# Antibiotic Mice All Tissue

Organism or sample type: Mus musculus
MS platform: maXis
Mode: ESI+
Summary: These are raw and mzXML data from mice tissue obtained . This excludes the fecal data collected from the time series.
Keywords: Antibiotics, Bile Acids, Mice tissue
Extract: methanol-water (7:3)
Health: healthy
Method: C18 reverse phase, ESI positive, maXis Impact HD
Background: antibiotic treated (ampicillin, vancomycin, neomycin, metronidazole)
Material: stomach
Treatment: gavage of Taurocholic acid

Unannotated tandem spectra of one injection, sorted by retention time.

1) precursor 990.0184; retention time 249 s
186.0842 (9), 207.0605 (5), 213.1179 (6), 227.1703 (8), 355.2292 (22), 356.2306 (5), 358.1708 (13), 372.1877 (6), 641.3347 (6), 673.3430 (44), 674.3586 (16), 699.9029 (5), 784.4462 (26), 785.4621 (15), 786.4482 (5), 806.5084 (9), 807.4955 (5), 812.9223 (5), 827.9122 (5), 986.5450 (88), 987.5492 (100), 990.0236 (44)

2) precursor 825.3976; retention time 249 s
187.1035 (7), 229.1548 (9), 242.1456 (12), 243.1051 (10), 260.1551 (13), 313.1826 (8), 357.1674 (11), 359.1606 (7), 374.2003 (24), 375.1701 (7), 375.2002 (7), 387.1302 (7), 487.2205 (13), 572.1857 (6), 601.2845 (14), 618.3185 (100), 619.3161 (35), 731.4014 (9), 732.3974 (6), 761.3660 (6), 773.3287 (6), 825.3972 (28)

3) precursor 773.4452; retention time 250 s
86.0959 (21), 129.0999 (29), 136.0703 (18), 159.0877 (17), 183.1451 (93), 211.1387 (84), 217.1373 (18), 229.1491 (26), 244.1249 (20), 258.1427 (17), 285.1513 (41), 299.1702 (27), 310.2112 (33), 311.2110 (18), 370.2373 (19), 396.2220 (21), 398.2351 (26), 467.2907 (28), 495.2859 (97), 496.2887 (24), 608.3693 (36), 773.4448 (100)

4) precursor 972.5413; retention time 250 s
245.1237 (4), 246.1407 (6), 257.1216 (6), 344.1924 (11), 353.1796 (15), 370.2055 (16), 371.2072 (4), 465.2761 (9), 466.2657 (10), 483.2867 (27), 484.2910 (9), 490.2604 (100), 491.2638 (31), 492.2638 (5), 603.3444 (9), 727.4062 (4), 826.4730 (11), 827.4748 (5), 954.5338 (5), 970.5555 (4), 972.5423 (47)

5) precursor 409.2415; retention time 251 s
86.0941 (34), 101.0692 (16), 110.0683 (15), 120.0795 (58), 130.0485 (88), 147.0745 (45), 170.0443 (13), 177.0531 (29), 183.1462 (42), 199.0703 (24), 199.1783 (99), 211.1418 (47), 216.0933 (14), 217.0828 (41), 217.1302 (100), 218.1327 (14), 227.1743 (65), 228.1718 (17), 234.1061 (47), 245.1255 (68), 314.1495 (42), 332.1565 (30)

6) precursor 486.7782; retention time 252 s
120.0789 (13), 130.0483 (49), 146.0913 (9), 147.0747 (100), 177.0539 (12), 199.1790 (9), 203.1031 (8), 211.1489 (10), 217.1309 (19), 239.1138 (11), 240.0972 (16), 245.1249 (19), 246.1433 (19), 257.1228 (30), 263.1367 (46), 352.1950 (10), 353.1782 (28), 370.2050 (31), 371.2094 (8), 465.2770 (13), 466.2693 (9), 483.2945 (13)

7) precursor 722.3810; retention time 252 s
183.1483 (14), 211.1419 (14), 242.1462 (6), 243.1033 (8), 257.1229 (8), 260.1583 (11), 344.1573 (7), 357.1790 (7), 359.1729 (8), 374.1553 (13), 374.2034 (10), 472.2140 (7), 487.2286 (12), 600.2706 (8), 601.2931 (12), 602.3092 (6), 618.3220 (100), 619.3254 (39), 620.3273 (9), 713.3579 (23), 714.3592 (8), 715.3890 (6)

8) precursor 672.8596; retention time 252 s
130.0500 (7), 147.0759 (15), 193.0797 (6), 199.1797 (5), 201.1221 (7), 217.0792 (9), 217.1291 (6), 234.1057 (41), 242.1459 (12), 245.1262 (10), 314.2051 (7), 332.1570 (10), 376.2214 (7), 381.1718 (6), 400.1791 (7), 460.2125 (6), 478.2260 (100), 479.2293 (22), 513.2630 (7), 591.3059 (12), 592.3174 (5), 641.3179 (7)

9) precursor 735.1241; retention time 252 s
120.0757 (13), 136.0745 (64), 137.0784 (12), 159.1125 (100), 182.0821 (33), 186.1237 (11), 187.1059 (83), 199.1073 (10), 199.1850 (8), 203.1003 (14), 217.1148 (8), 223.1039 (20), 229.1556 (22), 251.1036 (20), 301.1479 (15), 332.1579 (20), 339.1922 (7), 344.1591 (10), 380.1784 (25), 618.3143 (8), 640.3004 (9), 733.4172 (7)

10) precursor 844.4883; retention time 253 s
217.1342 (12), 227.1758 (8), 242.1498 (10), 243.1081 (11), 245.1290 (21), 246.1404 (11), 344.1973 (12), 353.1774 (7), 355.2321 (13), 357.1769 (7), 359.1690 (26), 374.2073 (8), 377.1747 (8), 483.2929 (9), 487.2241 (24), 490.2640 (59), 491.2695 (12), 585.3352 (8), 601.2966 (15), 618.3234 (100), 619.3258 (28), 844.4869 (27)

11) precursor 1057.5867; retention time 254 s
177.0565 (6), 205.0916 (7), 213.1595 (6), 274.1203 (6), 316.0863 (7), 354.1782 (6), 411.2558 (8), 505.2442 (7), 558.2892 (17), 618.3262 (10), 671.3741 (7), 672.3748 (11), 744.3896 (77), 745.4014 (25), 746.3981 (20), 784.4550 (21), 785.4698 (10), 871.4867 (28), 872.4999 (12), 873.5094 (6), 1054.6012 (7), 1057.5927 (100)

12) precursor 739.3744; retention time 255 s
216.0976 (8), 242.1498 (9), 243.1082 (11), 243.1320 (7), 257.1215 (8), 260.1567 (11), 344.1557 (8), 357.1743 (7), 359.1694 (10), 374.2002 (15), 376.1948 (7), 385.1788 (5), 472.2111 (9), 487.2267 (14), 488.2270 (4), 600.2720 (9), 601.2968 (13), 618.3206 (100), 619.3218 (37), 620.3282 (7), 731.4040 (13), 732.4115 (5)

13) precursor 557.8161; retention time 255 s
86.0940 (5), 101.0709 (5), 120.0799 (7), 129.0993 (5), 136.0729 (6), 199.1751 (5), 217.1308 (4), 240.0953 (9), 242.1486 (10), 257.1236 (9), 263.1370 (100), 264.1413 (20), 314.2065 (4), 353.1819 (5), 368.1501 (4), 370.2049 (5), 385.1777 (6), 438.2730 (4), 483.2915 (6), 498.2814 (6)

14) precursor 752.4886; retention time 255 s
183.1490 (18), 185.0907 (9), 199.1801 (7), 211.1431 (34), 227.1748 (15), 228.1726 (7), 229.1537 (52), 230.1556 (10), 280.1633 (14), 298.1752 (100), 299.1772 (21), 316.1841 (39), 317.1890 (8), 324.2260 (18), 411.2577 (15), 437.3092 (7), 506.3412 (7), 524.3430 (23), 525.3420 (10), 526.3205 (67), 527.3222 (24), 752.4814 (9)

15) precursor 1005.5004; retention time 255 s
208.0558 (5), 213.1216 (6), 241.1200 (6), 258.1463 (9), 369.1759 (26), 370.1827 (5), 377.1812 (31), 378.1826 (7), 389.2183 (4), 488.2456 (6), 490.2586 (13), 501.2712 (5), 516.2402 (25), 517.2546 (7), 601.3297 (13), 612.3074 (6), 629.3290 (66), 630.3294 (33), 631.3281 (6), 637.3332 (5), 873.4431 (6), 1005.5016 (100)

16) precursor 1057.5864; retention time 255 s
174.0547 (9), 187.1083 (9), 229.1560 (13), 301.1852 (9), 352.0996 (9), 356.1804 (9), 358.1721 (10), 470.2452 (9), 558.2952 (12), 616.3599 (26), 617.3757 (13), 671.3791 (9), 731.3661 (10), 744.2971 (13), 744.3970 (83), 745.3937 (43), 746.4111 (9), 784.4625 (25), 785.4669 (16), 871.4915 (37), 872.4811 (16), 1057.5939 (100)

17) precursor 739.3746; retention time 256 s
187.1423 (9), 215.1403 (10), 216.1012 (14), 233.1484 (13), 243.1079 (13), 244.0912 (26), 260.1601 (9), 325.1873 (16), 343.1646 (14), 344.1615 (12), 374.2058 (13), 385.1807 (10), 472.2129 (12), 487.2321 (19), 488.2261 (14), 515.2236 (11), 600.2713 (12), 601.2750 (12), 618.3236 (100), 619.3296 (38), 620.3201 (10), 732.3965 (11)

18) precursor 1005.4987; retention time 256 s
120.0775 (8), 162.0537 (7), 190.0484 (9), 213.1215 (10), 226.1179 (8), 241.1141 (8), 299.1682 (7), 353.1118 (7), 369.1712 (22), 377.1830 (39), 389.2129 (9), 491.2716 (7), 516.2468 (38), 517.2477 (12), 560.2770 (7), 601.3242 (17), 602.3373 (7), 611.3275 (7), 612.2920 (7), 629.3268 (100), 630.3279 (33), 1005.5046 (90)

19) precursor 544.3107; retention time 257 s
86.0960 (6), 197.1288 (5), 215.1400 (4), 217.1363 (7), 227.1751 (4), 230.1141 (7), 239.1085 (4), 240.0952 (5), 242.1485 (6), 245.1287 (4), 257.1234 (16), 263.1373 (100), 264.1399 (17), 353.1790 (5), 364.1836 (4), 370.2009 (5), 471.2562 (5), 483.2953 (4)

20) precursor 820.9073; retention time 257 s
187.1066 (4), 242.1507 (8), 243.1339 (4), 260.1617 (10), 339.1692 (4), 359.1750 (4), 374.2039 (8), 479.2111 (8), 487.2297 (11), 601.3013 (7), 618.3224 (100), 619.3304 (30), 620.3229 (9), 635.2764 (6), 731.4073 (13), 732.4167 (5), 763.3405 (5), 818.4669 (6)

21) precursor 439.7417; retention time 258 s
86.0976 (12), 120.0798 (100), 121.0828 (8), 132.1002 (10), 177.0537 (29), 197.1284 (9), 217.1334 (54), 226.0822 (11), 233.1635 (84), 234.1655 (15), 242.1506 (9), 243.1100 (13), 243.1338 (24), 245.1271 (45), 261.1573 (26), 262.1586 (12), 263.1310 (9), 339.1657 (11), 359.1707 (34), 360.1510 (7), 360.1746 (9), 376.1942 (22)

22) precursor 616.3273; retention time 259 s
226.1176 (38), 242.1494 (25), 243.1084 (21), 243.1351 (23), 245.1279 (10), 260.1599 (19), 339.1660 (12), 354.1758 (59), 355.1758 (11), 357.1772 (16), 359.1690 (31), 374.2013 (16), 376.1966 (14), 389.2170 (11), 473.2486 (11), 487.2281 (26), 488.2271 (11), 501.2451 (60), 502.2481 (16), 586.3325 (24), 601.2982 (23), 614.3295 (100)

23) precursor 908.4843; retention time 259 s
217.1332 (6), 245.1253 (17), 257.1233 (25), 325.1869 (8), 352.1938 (9), 353.1802 (48), 354.1805 (8), 370.2093 (61), 371.2100 (9), 426.2025 (57), 427.2060 (16), 438.2717 (9), 455.2997 (8), 465.2820 (28), 466.2647 (18), 480.2752 (11), 483.2912 (100), 484.2946 (16), 539.2852 (16), 890.4833 (9), 891.4681 (6), 908.4905 (27)

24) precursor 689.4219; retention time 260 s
120.0801 (4), 183.1487 (6), 199.1800 (27), 211.1431 (9), 217.1326 (38), 218.1308 (6), 227.1746 (47), 228.1769 (5), 245.1283 (48), 246.1297 (6), 253.1171 (18), 332.1632 (8), 350.1710 (100), 351.1721 (22), 358.2174 (5), 463.2531 (12)

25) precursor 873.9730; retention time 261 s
260.1604 (5), 265.1538 (5), 354.1808 (6), 374.2071 (10), 376.2206 (6), 433.1708 (6), 480.2741 (11), 481.2751 (5), 487.2301 (11), 501.2291 (5), 520.2628 (6), 538.2883 (5), 601.3003 (6), 614.3284 (45), 614.8333 (5), 615.3320 (24), 616.3314 (12), 616.8218 (7), 618.3238 (100), 619.3307 (12), 620.3231 (5), 747.3785 (6)

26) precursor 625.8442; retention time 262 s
86.0955 (6), 120.0833 (10), 136.0719 (10), 165.0564 (7), 182.0811 (19), 215.1378 (7), 217.1314 (46), 218.1374 (7), 245.1269 (70), 246.1245 (7), 257.1237 (10), 325.1875 (10), 329.1496 (24), 370.2112 (8), 426.2005 (100), 427.2022 (30), 539.2809 (14), 540.2884 (6), 599.3043 (9), 622.0283 (42), 623.0298 (97), 624.0349 (21)

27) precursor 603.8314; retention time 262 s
86.0961 (22), 120.0796 (49), 136.0739 (39), 166.0850 (90), 181.0965 (28), 183.1469 (22), 185.1245 (18), 186.0891 (25), 211.1446 (21), 226.1204 (26), 242.1502 (17), 257.1187 (22), 271.1717 (47), 279.1711 (100), 292.1253 (51), 299.1699 (59), 324.2260 (21), 339.2039 (23), 412.2550 (22), 420.1862 (41), 464.2502 (24), 517.2330 (17)

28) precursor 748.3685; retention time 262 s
182.0805 (100), 201.1220 (22), 226.1187 (72), 256.1452 (35), 257.1250 (30), 257.1511 (22), 284.1382 (39), 293.1118 (32), 301.1651 (23), 310.1368 (59), 323.1713 (31), 354.1746 (25), 412.1977 (88), 451.2379 (25), 524.3375 (22), 576.2521 (23), 579.2870 (29), 593.2722 (51), 601.3036 (25), 618.3220 (95), 619.3109 (23), 637.3075 (35)

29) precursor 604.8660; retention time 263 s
86.0960 (21), 183.1473 (29), 211.1427 (24), 217.1316 (16), 242.1489 (100), 243.1111 (22), 243.1324 (27), 245.1255 (22), 342.2365 (66), 353.1821 (28), 355.2323 (25), 359.1692 (38), 370.2074 (89), 376.1950 (22), 429.2662 (19), 457.2379 (24), 466.2614 (22), 483.2913 (85), 487.2276 (34), 570.3223 (22), 596.3768 (46), 601.2956 (24)

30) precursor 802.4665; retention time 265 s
136.0756 (4), 201.1238 (7), 226.1186 (9), 314.2070 (5), 392.2148 (12), 411.2594 (4), 489.2667 (100), 490.2722 (33), 491.2754 (4), 504.2776 (7)

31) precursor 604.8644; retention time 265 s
86.0956 (28), 136.0735 (29), 199.1803 (52), 201.1212 (33), 211.1430 (62), 226.1153 (52), 242.1472 (100), 243.1380 (29), 245.1295 (25), 298.1764 (39), 342.2407 (44), 355.2341 (35), 357.1794 (26), 359.1685 (55), 370.2093 (91), 371.2150 (27), 376.1997 (31), 483.2940 (51), 486.2681 (35), 487.2235 (35), 596.3752 (47), 601.3041 (34)

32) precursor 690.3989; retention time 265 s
120.0762 (22), 129.1035 (18), 136.0697 (14), 183.1495 (20), 185.1580 (13), 211.1449 (13), 213.1571 (13), 226.1233 (25), 229.1439 (14), 238.1171 (14), 245.1264 (12), 259.1270 (14), 261.1650 (13), 294.1785 (19), 350.1669 (53), 351.1738 (15), 369.2121 (29), 413.2390 (100), 414.2411 (24), 482.2936 (32), 483.2839 (21), 607.2956 (11)

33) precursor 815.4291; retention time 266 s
129.1016 (7), 147.0741 (8), 183.1509 (15), 187.1023 (7), 211.1428 (27), 233.0622 (6), 347.1038 (12), 435.1800 (7), 435.2352 (100), 436.2397 (20), 437.2452 (10), 443.7615 (13), 444.2640 (10), 563.2972 (34), 564.2997 (13), 565.3010 (8), 584.3635 (10), 598.3397 (8), 671.3721 (11), 676.3773 (12), 677.3720 (11), 811.5311 (6)

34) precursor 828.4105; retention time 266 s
86.0923 (18), 155.0836 (10), 208.0650 (12), 229.1591 (9), 242.1464 (9), 260.1612 (12), 294.1375 (15), 314.2030 (25), 374.2020 (14), 425.2591 (9), 449.2554 (12), 462.2717 (10), 472.2498 (8), 487.2411 (11), 517.2733 (55), 601.2968 (13), 602.3188 (9), 618.3329 (100), 619.3360 (43), 650.2745 (9), 731.4098 (19), 825.4620 (18)

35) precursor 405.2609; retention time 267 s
86.0937 (10), 143.1178 (68), 157.0952 (12), 158.0989 (5), 171.1125 (21), 183.1485 (72), 184.1548 (5), 185.0951 (24), 201.1238 (13), 211.1435 (60), 212.1448 (9), 229.1532 (100), 230.1574 (17), 239.1745 (5), 280.1652 (22), 281.1672 (7), 284.2027 (7), 298.1776 (31), 299.1798 (6), 316.1877 (16), 381.2589 (5), 393.2498 (6)

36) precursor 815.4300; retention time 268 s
183.1453 (22), 187.1092 (16), 211.1435 (29), 260.1575 (20), 298.1752 (19), 373.1942 (16), 435.2331 (100), 436.2317 (24), 480.2733 (27), 496.2776 (26), 526.3260 (27), 527.3316 (20), 528.3271 (32), 563.2941 (38), 582.3735 (34), 583.3762 (28), 584.3495 (20), 618.3386 (18), 671.3781 (23), 811.5183 (50), 812.5311 (23), 813.5264 (18)

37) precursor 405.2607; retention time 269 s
86.0982 (15), 139.0880 (7), 143.1176 (89), 144.1180 (14), 157.0978 (8), 171.1152 (22), 172.1071 (6), 180.1064 (11), 183.1479 (100), 184.1494 (13), 185.0904 (15), 201.1161 (8), 211.1455 (70), 212.1498 (10), 229.1559 (96), 230.1601 (10), 268.1637 (7), 280.1661 (23), 298.1750 (58), 316.1886 (25), 324.2234 (11), 325.2269 (7)

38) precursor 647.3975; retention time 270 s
229.1561 (100), 230.1594 (11), 298.1795 (12), 316.1882 (18), 526.3290 (12), 527.3322 (4)

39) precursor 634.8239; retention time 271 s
187.1414 (12), 213.1257 (100), 215.1243 (14), 229.1505 (23), 241.1185 (87), 242.1447 (19), 243.1088 (16), 243.1287 (15), 298.1798 (13), 369.1758 (44), 487.2350 (16), 488.2636 (15), 516.2458 (33), 526.3223 (17), 584.3270 (13), 601.3081 (23), 602.3406 (15), 618.3303 (64), 619.3338 (17), 629.3309 (55), 630.3377 (21), 634.8296 (47)

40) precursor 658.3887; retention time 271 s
120.0806 (5), 129.1017 (7), 155.0825 (6), 172.1117 (7), 182.0929 (7), 200.1047 (19), 211.1454 (4), 217.1301 (5), 229.1564 (100), 230.1597 (10), 268.1678 (6), 296.1654 (5), 298.1810 (5), 299.1841 (5), 302.1555 (5), 313.1863 (10), 316.1898 (18), 317.1930 (7), 320.1654 (9), 526.3377 (12), 527.3327 (8), 548.3094 (8)

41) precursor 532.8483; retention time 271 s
157.0999 (4), 157.1339 (6), 183.1517 (6), 185.0947 (5), 185.1315 (11), 211.1463 (6), 229.1568 (100), 230.1594 (13), 242.1537 (7), 280.1694 (5), 285.1954 (7), 298.1788 (14), 313.1894 (23), 316.1913 (18), 355.2377 (5), 398.2809 (11), 411.2637 (5), 426.2755 (20), 427.2807 (5), 511.3663 (5), 526.3331 (8)

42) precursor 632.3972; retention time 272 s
185.0944 (6), 211.1480 (4), 229.1579 (100), 230.1609 (13), 298.1801 (12), 313.1938 (6), 316.1908 (21), 317.1953 (4), 426.2086 (4), 512.2916 (5), 526.3333 (16), 527.3391 (5), 625.3783 (12), 626.3809 (5)

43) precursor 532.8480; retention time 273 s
157.0991 (5), 157.1356 (13), 183.1509 (7), 185.1322 (13), 211.1470 (13), 229.1203 (5), 229.1585 (100), 230.1596 (15), 242.1533 (6), 280.1686 (8), 285.1946 (8), 298.1783 (14), 313.1899 (22), 316.1879 (23), 355.2372 (9), 398.2832 (4), 399.2792 (5), 411.2707 (6), 426.2754 (22), 427.2792 (4), 511.3643 (4), 526.3277 (9)

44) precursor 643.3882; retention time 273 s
120.0853 (5), 185.0940 (5), 200.1053 (13), 229.1567 (100), 230.1609 (11), 298.1804 (7), 313.1932 (18), 316.1925 (14), 526.3323 (12), 625.3712 (6)

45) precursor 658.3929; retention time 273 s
120.0807 (8), 129.1055 (9), 159.0918 (5), 172.1164 (5), 173.1359 (6), 183.1492 (6), 187.0731 (6), 200.1061 (24), 229.1581 (100), 230.1575 (12), 231.1633 (6), 237.1379 (8), 274.1069 (6), 298.1796 (6), 313.1904 (12), 316.1902 (25), 320.1652 (7), 397.2139 (6), 458.3135 (13), 526.3320 (12), 527.3378 (7), 655.3898 (5)

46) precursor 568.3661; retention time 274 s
129.1015 (8), 136.0776 (6), 177.0546 (10), 185.0930 (7), 185.1301 (13), 199.1804 (9), 200.1074 (6), 201.1249 (8), 229.1559 (100), 230.1647 (16), 256.1674 (12), 271.1452 (7), 285.1964 (6), 298.1797 (14), 313.1859 (6), 316.1974 (9), 324.2304 (10), 384.2240 (12), 385.2319 (7), 469.3065 (6), 497.2964 (15), 526.3240 (10)

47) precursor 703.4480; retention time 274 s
84.0468 (12), 86.0974 (26), 110.0718 (15), 120.0835 (16), 129.1024 (38), 149.0772 (11), 183.1506 (15), 199.1822 (29), 201.1253 (12), 211.1465 (24), 215.1405 (16), 217.1354 (58), 218.1403 (12), 227.1782 (46), 245.1312 (57), 260.1075 (15), 267.1378 (14), 300.1229 (11), 364.1926 (100), 365.1977 (16), 401.1743 (14), 477.2773 (15)

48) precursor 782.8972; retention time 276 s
120.0798 (9), 131.1207 (11), 174.0585 (11), 201.1066 (16), 208.0671 (9), 216.1021 (10), 229.0971 (9), 242.1547 (11), 257.1295 (16), 265.1562 (10), 314.2207 (18), 318.1519 (100), 370.2118 (10), 413.2443 (21), 432.1895 (26), 433.1990 (21), 498.2851 (16), 611.3587 (69), 612.3605 (26), 613.3500 (10), 637.2820 (10), 710.3105 (12)

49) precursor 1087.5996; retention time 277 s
163.0779 (8), 207.0626 (9), 208.0611 (8), 209.0674 (9), 300.1897 (8), 318.1078 (9), 416.2381 (8), 435.2282 (28), 436.2359 (13), 437.2504 (8), 462.2710 (8), 506.2704 (9), 516.3041 (10), 522.2618 (100), 523.2654 (36), 678.3553 (10), 739.4189 (14), 740.4273 (10), 852.5065 (27), 853.5139 (27), 1085.5142 (8), 1085.6527 (27)

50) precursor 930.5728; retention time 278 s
183.1475 (6), 216.0975 (6), 245.1325 (7), 308.1083 (7), 332.1653 (9), 337.2569 (19), 340.2594 (8), 347.1988 (7), 432.2307 (6), 460.2255 (10), 462.2717 (24), 463.2803 (16), 573.3174 (7), 591.3207 (100), 592.3182 (36), 593.3290 (8), 671.4277 (11), 676.3771 (8), 704.4081 (13), 705.4193 (7), 800.4780 (6), 930.5765 (43)

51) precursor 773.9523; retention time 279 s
337.2585 (12), 462.2723 (100), 463.2751 (26), 464.2746 (8), 480.2836 (68), 481.2866 (18), 498.2941 (65), 499.2977 (18), 500.2907 (4), 516.3047 (32), 517.3051 (9)

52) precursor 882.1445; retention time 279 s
175.1175 (11), 177.0587 (19), 201.1238 (17), 314.2113 (22), 323.0914 (6), 337.2545 (6), 411.2630 (6), 435.2400 (46), 436.2372 (12), 439.1934 (16), 440.1960 (6), 452.2914 (5), 462.2729 (16), 480.2831 (6), 563.2969 (16), 564.2993 (5), 587.2375 (7), 615.2383 (100), 616.2415 (38), 617.2458 (15), 879.3919 (33), 880.3906 (20)

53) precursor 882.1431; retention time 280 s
177.0589 (14), 201.1218 (57), 314.2089 (51), 323.0908 (14), 337.2584 (19), 347.0998 (13), 435.1703 (12), 435.2396 (90), 436.2421 (31), 439.1844 (22), 443.7691 (11), 452.2848 (13), 462.2668 (42), 563.2964 (34), 587.2438 (14), 615.2383 (100), 616.2393 (38), 617.2361 (12), 676.3759 (11), 784.4631 (17), 879.3939 (49), 880.3897 (32)

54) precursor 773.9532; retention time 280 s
189.0698 (4), 242.1547 (4), 269.1609 (4), 279.1785 (4), 312.1964 (5), 337.2513 (12), 354.1692 (5), 437.1673 (4), 462.2677 (100), 463.2724 (10), 464.2755 (5), 480.2789 (34), 481.2852 (12), 482.2818 (5), 498.2918 (39), 499.2946 (28), 500.2976 (4), 516.2933 (29), 517.3065 (10), 519.8046 (5), 545.2987 (5), 554.2568 (6)

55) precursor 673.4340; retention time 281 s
86.0959 (8), 183.1501 (5), 199.1814 (28), 211.1479 (8), 217.1355 (49), 218.1375 (6), 227.1760 (41), 228.1789 (8), 237.1249 (44), 238.1267 (4), 242.1528 (6), 245.1301 (61), 246.1312 (10), 334.1801 (100), 335.1825 (28), 340.2650 (7), 447.2629 (10)

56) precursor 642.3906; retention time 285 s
86.0955 (29), 167.0820 (10), 173.1292 (32), 181.0515 (14), 191.0729 (12), 201.1242 (100), 202.1275 (13), 203.1389 (66), 229.1563 (26), 243.1727 (20), 263.0972 (9), 298.1811 (10), 314.2100 (48), 330.2065 (12), 358.1765 (19), 411.2630 (19), 468.2530 (14), 471.2699 (9), 480.2537 (15), 498.2664 (19), 500.3123 (20), 613.3912 (10)

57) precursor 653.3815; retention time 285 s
86.0986 (15), 120.0818 (20), 129.1023 (17), 173.1310 (41), 177.0596 (11), 183.1464 (15), 184.0753 (11), 187.1488 (13), 201.1279 (100), 203.1399 (22), 212.1433 (12), 228.1345 (14), 229.1572 (27), 243.1379 (18), 243.1724 (44), 298.1777 (11), 308.2003 (14), 314.2115 (37), 330.1948 (18), 496.7761 (16), 497.2981 (13), 540.3412 (16)

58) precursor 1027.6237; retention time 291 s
211.1437 (7), 226.1202 (7), 242.1484 (14), 298.1762 (20), 327.2427 (7), 355.2343 (16), 376.2227 (27), 452.2939 (9), 463.2563 (18), 508.3121 (8), 539.3210 (16), 565.3789 (20), 624.4111 (11), 634.3937 (8), 652.4098 (73), 653.4114 (20), 654.4141 (7), 673.3977 (68), 674.3955 (25), 675.3995 (8), 786.4860 (12), 1027.6263 (100)

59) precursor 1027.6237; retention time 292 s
242.1501 (10), 298.1788 (14), 299.1849 (5), 355.2350 (12), 376.2267 (14), 452.2893 (8), 463.2572 (17), 464.2646 (5), 508.3116 (6), 539.3205 (7), 565.3781 (12), 624.4166 (10), 634.3999 (8), 652.4099 (59), 653.4139 (21), 654.4107 (4), 673.3980 (59), 674.4034 (26), 675.4079 (6), 786.4811 (7), 862.5504 (9), 1027.6307 (100)

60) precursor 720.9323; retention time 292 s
183.1515 (11), 200.1033 (7), 201.1113 (5), 211.1447 (31), 279.1704 (8), 280.1672 (10), 298.1770 (14), 299.1839 (4), 313.1893 (12), 353.2324 (6), 370.2103 (4), 376.2256 (100), 377.2296 (30), 384.2219 (4), 463.2574 (23), 464.2590 (4), 508.3133 (4), 542.3005 (5), 638.3720 (7), 655.3821 (22), 673.3941 (34), 674.4059 (15)

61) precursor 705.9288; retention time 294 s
166.0853 (8), 183.1501 (21), 200.1037 (7), 211.1455 (31), 279.1715 (9), 280.1674 (18), 298.1788 (16), 313.1880 (15), 353.2319 (8), 376.2247 (100), 377.2276 (26), 384.2269 (9), 455.2615 (7), 463.2592 (19), 464.2603 (6), 508.3221 (5), 512.2822 (8), 597.3769 (5), 625.3729 (24), 626.3715 (12), 673.3958 (36), 674.3982 (12)

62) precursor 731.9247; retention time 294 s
120.0830 (14), 172.1073 (16), 183.1300 (13), 200.1008 (26), 211.1456 (37), 215.1388 (13), 242.1456 (10), 285.1895 (11), 298.1804 (17), 313.1897 (37), 370.2181 (11), 376.2238 (100), 377.2289 (34), 450.2370 (14), 463.2605 (40), 525.2767 (24), 543.2988 (10), 638.3850 (10), 655.3916 (26), 673.4016 (27), 674.3868 (12), 695.3737 (16)

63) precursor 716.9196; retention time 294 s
166.0854 (14), 172.1091 (18), 183.1500 (29), 200.1039 (38), 211.1452 (46), 212.1468 (8), 263.1364 (8), 279.1709 (9), 280.1683 (20), 285.1913 (12), 298.1755 (18), 313.1893 (28), 367.2008 (13), 376.2233 (100), 377.2264 (17), 455.2694 (9), 463.2581 (24), 464.2637 (8), 625.3737 (10), 655.3798 (14), 673.3966 (21), 674.4026 (13)
